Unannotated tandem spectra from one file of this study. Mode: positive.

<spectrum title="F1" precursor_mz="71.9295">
<peak_mz>40.1167 40.1250 41.0390 42.0336 44.0493 44.4404 55.0534 55.9342 55.9561 56.0492 56.0733 57.0567 70.0631 71.9295</peak_mz>
<rel>9 11 35 57 76 6 45 69 13 55 4 37 9 100</rel>
</spectrum>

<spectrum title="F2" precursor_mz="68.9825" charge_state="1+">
<peak_mz>41.0399 41.0628 42.0345 43.0376 52.9399</peak_mz>
<rel>100 8 13 11 44</rel>
</spectrum>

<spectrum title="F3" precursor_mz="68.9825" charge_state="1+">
<peak_mz>41.0384 42.0346 42.0643 53.9390 65.9653</peak_mz>
<rel>94 100 4 40 13</rel>
</spectrum>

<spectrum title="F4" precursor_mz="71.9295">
<peak_mz>42.0336 44.0497 44.0709 55.9344 55.9567 57.0557 70.0665 71.9290</peak_mz>
<rel>33 100 4 38 33 11 18 99</rel>
</spectrum>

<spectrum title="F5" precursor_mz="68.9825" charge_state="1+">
<peak_mz>41.0033 41.1089 41.1918 42.0336</peak_mz>
<rel>100 9 11 90</rel>
</spectrum>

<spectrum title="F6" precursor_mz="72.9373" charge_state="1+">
<peak_mz>41.0387 44.0139 45.0345 55.9348 72.9375</peak_mz>
<rel>3 2 12 55 100</rel>
</spectrum>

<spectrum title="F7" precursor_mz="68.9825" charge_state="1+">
<peak_mz>40.9872 41.0012 41.0389 41.0912 42.0354</peak_mz>
<rel>67 100 52 9 19</rel>
</spectrum>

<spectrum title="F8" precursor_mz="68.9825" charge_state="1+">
<peak_mz>41.0400 41.2185 42.0335</peak_mz>
<rel>38 13 100</rel>
</spectrum>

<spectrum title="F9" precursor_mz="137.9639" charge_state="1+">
<peak_mz>55.9350 68.9427 77.9423 81.9375</peak_mz>
<rel>73 6 54 100</rel>
</spectrum>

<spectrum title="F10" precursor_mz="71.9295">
<peak_mz>40.0087 42.0341 44.0502 44.9916 55.9343 55.9566 57.0571 71.9299</peak_mz>
<rel>4 14 100 10 15 20 16 32</rel>
</spectrum>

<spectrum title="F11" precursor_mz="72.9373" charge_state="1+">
<peak_mz>43.0183 44.0496 44.9972 45.0341 45.0533 55.9347 72.9373</peak_mz>
<rel>3 3 5 13 3 71 100</rel>
</spectrum>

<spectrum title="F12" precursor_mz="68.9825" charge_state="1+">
<peak_mz>41.0395 42.0338 65.9656 68.9855</peak_mz>
<rel>100 42 22 4</rel>
</spectrum>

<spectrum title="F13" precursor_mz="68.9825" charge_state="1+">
<peak_mz>41.0400 42.0339 52.9400</peak_mz>
<rel>74 100 55</rel>
</spectrum>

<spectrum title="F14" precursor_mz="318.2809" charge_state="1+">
<peak_mz>43.0556 57.0686 70.0455 100.0713 109.0675 114.0709 121.0993 187.8704 213.7955 218.1905 219.9687 228.9114 241.1192 254.8970 271.8901 272.7846 274.2152 282.2574 283.2585 300.2685 300.2942 318.2793</peak_mz>
<rel>2 2 2 4 5 9 2 3 4 5 2 3 2 3 4 4 2 43 7 11 4 100</rel>
</spectrum>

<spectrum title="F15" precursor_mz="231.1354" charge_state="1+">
<peak_mz>56.9662 84.9604 91.0503 109.9682 112.8989 114.0035 140.8741 141.8723 156.8882 157.8881 167.8561 182.9372 186.0819 186.8997 203.1420 231.1361</peak_mz>
<rel>9 100 13 4 12 14 5 8 43 4 18 8 5 6 10 15</rel>
</spectrum>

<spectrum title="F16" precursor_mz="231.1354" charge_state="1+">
<peak_mz>40.9700 84.9596 85.9621 112.8985 125.8665 125.9226 133.0710 140.9843 141.8682 156.8901 156.9913 158.9154 161.0940 168.9207 169.9113 170.8610 172.8585 185.0908</peak_mz>
<rel>21 100 7 37 8 5 5 16 5 70 5 9 10 8 8 7 7 17</rel>
</spectrum>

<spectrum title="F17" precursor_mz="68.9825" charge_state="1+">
<peak_mz>41.0389 42.0344 42.0893</peak_mz>
<rel>100 45 7</rel>
</spectrum>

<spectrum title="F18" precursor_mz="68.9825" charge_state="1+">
<peak_mz>41.0395 42.0346</peak_mz>
<rel>100 78</rel>
</spectrum>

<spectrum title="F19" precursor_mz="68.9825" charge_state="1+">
<peak_mz>42.0346 54.4946</peak_mz>
<rel>100 5</rel>
</spectrum>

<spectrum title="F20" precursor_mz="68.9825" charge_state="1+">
<peak_mz>41.0212 41.0382 42.0336 49.9877</peak_mz>
<rel>93 100 98 54</rel>
</spectrum>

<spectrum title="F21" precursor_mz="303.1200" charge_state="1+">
<peak_mz>64.9769 136.8742 137.0750 163.1086 174.0946 181.8637 183.1136 191.1032 195.8348 195.9880 201.0506 212.9235 225.2335 231.9485 238.9860 243.0964 243.8764 251.0258 256.7899 272.9349 285.1206 303.1167</peak_mz>
<rel>17 49 13 30 14 15 23 33 11 23 11 14 19 9 14 11 34 30 30 32 10 100</rel>
</spectrum>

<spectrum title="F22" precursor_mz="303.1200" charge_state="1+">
<peak_mz>88.9767 93.9738 131.0819 158.9035 161.0583 167.8721 169.0473 183.8669 191.1052 199.0030 201.1653 211.1055 212.8201 212.8863 238.8793 239.8854 257.1010 258.8223 266.9442 285.0763 285.0921 303.1225</peak_mz>
<rel>26 22 23 11 24 25 39 31 22 65 34 10 14 32 12 11 15 14 17 43 23 100</rel>
</spectrum>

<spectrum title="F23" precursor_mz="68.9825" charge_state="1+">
<peak_mz>40.9866 41.0386 42.0338 52.9382</peak_mz>
<rel>32 80 100 6</rel>
</spectrum>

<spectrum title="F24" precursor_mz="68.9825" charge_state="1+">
<peak_mz>41.0021 41.0384 42.0350</peak_mz>
<rel>85 87 100</rel>
</spectrum>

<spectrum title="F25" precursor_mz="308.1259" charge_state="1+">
<peak_mz>100.1094 115.9568 142.9187 175.9937 176.0176 186.9910 187.0360 196.8886 197.8938 202.7980 214.8673 217.8755 263.9345 276.0742 290.7263</peak_mz>
<rel>79 4 30 31 23 100 6 30 7 47 20 33 44 13 8</rel>
</spectrum>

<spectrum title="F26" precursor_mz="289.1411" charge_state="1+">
<peak_mz>90.9743 102.9535 137.0313 137.8754 141.9580 166.8704 172.1122 178.0474 189.0708 190.9995 198.8741 198.9103 200.8400 200.9420 214.9863 225.0012 225.0566 227.8691 242.8651 257.7829 261.1210</peak_mz>
<rel>89 82 37 18 37 31 31 29 48 100 69 62 40 40 31 68 7 22 65 25 11</rel>
</spectrum>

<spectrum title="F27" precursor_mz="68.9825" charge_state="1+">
<peak_mz>41.0387 42.0324 54.0323</peak_mz>
<rel>100 12 12</rel>
</spectrum>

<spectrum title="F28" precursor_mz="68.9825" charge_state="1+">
<peak_mz>41.0388 42.0337</peak_mz>
<rel>86 100</rel>
</spectrum>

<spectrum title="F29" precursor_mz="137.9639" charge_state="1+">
<peak_mz>51.9408 52.9479 64.9784 65.0378 81.9371 92.9917 127.1494</peak_mz>
<rel>16 28 16 13 100 11 5</rel>
</spectrum>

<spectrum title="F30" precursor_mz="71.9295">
<peak_mz>40.3483 40.4388 42.0338 42.0421 44.0498 44.9913 55.0537 55.9352 55.9582 71.9293</peak_mz>
<rel>6 8 26 15 100 6 5 30 45 34</rel>
</spectrum>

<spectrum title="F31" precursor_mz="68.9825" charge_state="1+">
<peak_mz>41.0383 42.0339</peak_mz>
<rel>62 100</rel>
</spectrum>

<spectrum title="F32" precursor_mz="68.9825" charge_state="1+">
<peak_mz>41.0135 41.0261 41.0387 42.0342</peak_mz>
<rel>19 68 100 30</rel>
</spectrum>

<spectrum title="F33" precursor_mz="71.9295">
<peak_mz>42.0349 44.0502 45.5420 55.1482 55.9348 55.9576 57.0563 71.9290</peak_mz>
<rel>4 100 5 6 24 17 13 28</rel>
</spectrum>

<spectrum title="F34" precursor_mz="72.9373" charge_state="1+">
<peak_mz>41.0389 44.0502 44.9916 45.0332 55.9346 72.9373</peak_mz>
<rel>3 5 4 15 83 100</rel>
</spectrum>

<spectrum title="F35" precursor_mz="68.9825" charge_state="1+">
<peak_mz>41.0394 42.0336 65.9656</peak_mz>
<rel>100 18 41</rel>
</spectrum>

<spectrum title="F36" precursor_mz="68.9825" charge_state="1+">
<peak_mz>40.0076 41.0380 65.9653</peak_mz>
<rel>100 39 31</rel>
</spectrum>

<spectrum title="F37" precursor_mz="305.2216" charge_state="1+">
<peak_mz>57.0702 129.9096 133.0635 185.8882 189.1265 245.1880 305.2201</peak_mz>
<rel>100 4 9 5 86 28 25</rel>
</spectrum>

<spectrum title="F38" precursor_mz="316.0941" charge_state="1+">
<peak_mz>46.0661 93.0684 172.1268 182.0367 201.0505 207.0678 211.8869 214.9428 221.8606 225.8408 229.1065 240.8807 243.7796 248.8492 254.2407 256.1137 268.2443 270.1319 271.8779 282.7944 298.2458 316.0942</peak_mz>
<rel>19 24 24 12 24 12 30 8 4 11 5 18 12 10 22 12 13 5 4 6 7 100</rel>
</spectrum>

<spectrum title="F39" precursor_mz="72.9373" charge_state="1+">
<peak_mz>41.0398 45.0342 55.9351 56.0500 72.9373</peak_mz>
<rel>5 13 90 4 100</rel>
</spectrum>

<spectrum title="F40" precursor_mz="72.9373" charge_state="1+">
<peak_mz>43.0180 45.0342 55.9349 72.9373</peak_mz>
<rel>4 12 95 100</rel>
</spectrum>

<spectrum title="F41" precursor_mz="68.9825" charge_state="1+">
<peak_mz>41.0386 42.0341 42.2433 51.2857 52.9377</peak_mz>
<rel>100 76 14 8 18</rel>
</spectrum>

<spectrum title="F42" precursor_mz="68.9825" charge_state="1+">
<peak_mz>41.0388 42.0349</peak_mz>
<rel>59 100</rel>
</spectrum>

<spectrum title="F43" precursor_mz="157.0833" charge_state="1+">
<peak_mz>51.9389 52.9476 53.9475 59.0463 69.0196 70.9584 72.9866 74.9305 77.0387 83.9290 84.9370 96.9368 97.9451 106.9531 108.9475 112.8999 129.0451</peak_mz>
<rel>12 100 9 7 19 14 8 8 12 22 9 23 11 4 5 8 7</rel>
</spectrum>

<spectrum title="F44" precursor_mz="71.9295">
<peak_mz>40.0238 40.1604 40.2468 40.2648 42.0342 44.0498 55.9348 55.9576 56.0488 71.9291</peak_mz>
<rel>9 9 6 7 99 100 76 26 30 82</rel>
</spectrum>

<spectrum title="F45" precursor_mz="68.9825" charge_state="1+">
<peak_mz>41.0390 42.0342 53.0138</peak_mz>
<rel>100 24 16</rel>
</spectrum>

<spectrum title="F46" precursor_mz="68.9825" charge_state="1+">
<peak_mz>41.0379 42.0347 42.1351</peak_mz>
<rel>18 100 5</rel>
</spectrum>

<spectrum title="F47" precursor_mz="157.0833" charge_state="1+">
<peak_mz>46.0292 51.9395 52.9485 53.0368 54.0428 56.9647 57.0332 57.9358 81.0548 83.9294 84.9379 86.0657 92.9647 94.9426 96.9387 108.9495 129.0670 142.0753 143.0158</peak_mz>
<rel>13 20 82 10 18 37 21 20 23 27 9 9 16 18 100 14 24 16 21</rel>
</spectrum>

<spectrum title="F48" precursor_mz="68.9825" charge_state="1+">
<peak_mz>42.0338</peak_mz>
<rel>100</rel>
</spectrum>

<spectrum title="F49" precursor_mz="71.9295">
<peak_mz>40.3485 42.0339 44.0503 53.9397 55.9356 55.9581 70.0643 71.9300</peak_mz>
<rel>4 8 100 9 34 11 7 25</rel>
</spectrum>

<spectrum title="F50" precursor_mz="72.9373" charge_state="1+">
<peak_mz>43.0173 45.0340 55.9346 72.9371</peak_mz>
<rel>3 12 77 100</rel>
</spectrum>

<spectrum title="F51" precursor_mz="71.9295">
<peak_mz>41.4939 42.0333 44.0503 55.9345 55.9582 56.0496 56.0679 57.0580 70.0657 71.9276</peak_mz>
<rel>4 24 100 23 18 23 4 36 9 27</rel>
</spectrum>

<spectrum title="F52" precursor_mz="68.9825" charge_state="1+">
<peak_mz>41.0384 42.0342</peak_mz>
<rel>19 100</rel>
</spectrum>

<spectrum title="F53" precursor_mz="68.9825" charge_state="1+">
<peak_mz>41.0392 41.0639 42.0350 55.9314 65.9661 68.9845</peak_mz>
<rel>100 4 66 9 71 6</rel>
</spectrum>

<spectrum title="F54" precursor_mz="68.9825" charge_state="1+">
<peak_mz>41.0388 42.0346 52.9407</peak_mz>
<rel>89 100 100</rel>
</spectrum>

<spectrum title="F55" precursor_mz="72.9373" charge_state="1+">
<peak_mz>45.0336 55.9349 72.9373</peak_mz>
<rel>10 85 100</rel>
</spectrum>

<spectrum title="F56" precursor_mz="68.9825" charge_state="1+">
<peak_mz>40.9888 41.0391 42.0338</peak_mz>
<rel>6 100 74</rel>
</spectrum>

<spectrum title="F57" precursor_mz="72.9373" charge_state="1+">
<peak_mz>43.0375 44.0501 45.0342 55.9348 72.9376</peak_mz>
<rel>4 10 6 81 100</rel>
</spectrum>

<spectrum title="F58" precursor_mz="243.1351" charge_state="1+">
<peak_mz>43.0515 113.9629 127.9538 138.9227 139.1126 152.0176 153.8977 155.9162 159.1138 168.8655 170.8637 173.0809 195.9983 197.8906 200.8547 207.8731 212.8598 243.1344</peak_mz>
<rel>49 31 34 11 19 23 11 13 2 54 15 9 15 21 9 29 30 100</rel>
</spectrum>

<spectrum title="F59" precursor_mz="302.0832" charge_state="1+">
<peak_mz>173.0025 174.0108 175.0180 179.9023 185.1169 213.0328 215.0507 242.8861</peak_mz>
<rel>8 7 10 6 5 20 100 4</rel>
</spectrum>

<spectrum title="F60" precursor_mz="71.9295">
<peak_mz>41.0403 42.0334 44.0501 55.9348 55.9574 57.0561 70.0657 71.9292</peak_mz>
<rel>18 24 100 31 45 19 13 48</rel>
</spectrum>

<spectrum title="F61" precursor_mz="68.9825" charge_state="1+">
<peak_mz>41.0393 42.0336</peak_mz>
<rel>100 24</rel>
</spectrum>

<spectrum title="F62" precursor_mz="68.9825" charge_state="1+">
<peak_mz>41.0387 42.0341 53.0390</peak_mz>
<rel>100 45 18</rel>
</spectrum>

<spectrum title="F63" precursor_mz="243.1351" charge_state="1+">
<peak_mz>56.9638 57.9347 58.9931 69.0332 71.0849 85.0637 89.0808 108.9039 113.9620 150.8762 152.8900 156.8694 167.9153 198.9077 201.8861 211.0549 212.0816 224.9054 226.0825 243.1326</peak_mz>
<rel>68 99 31 47 31 100 71 10 27 36 24 61 95 25 18 17 41 43 35 92</rel>
</spectrum>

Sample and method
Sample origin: Homo sapiens
Instrument: 6545 Q-TOF LC/MS
Title: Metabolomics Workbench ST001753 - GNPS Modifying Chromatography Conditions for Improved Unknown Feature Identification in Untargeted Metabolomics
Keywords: GNPS
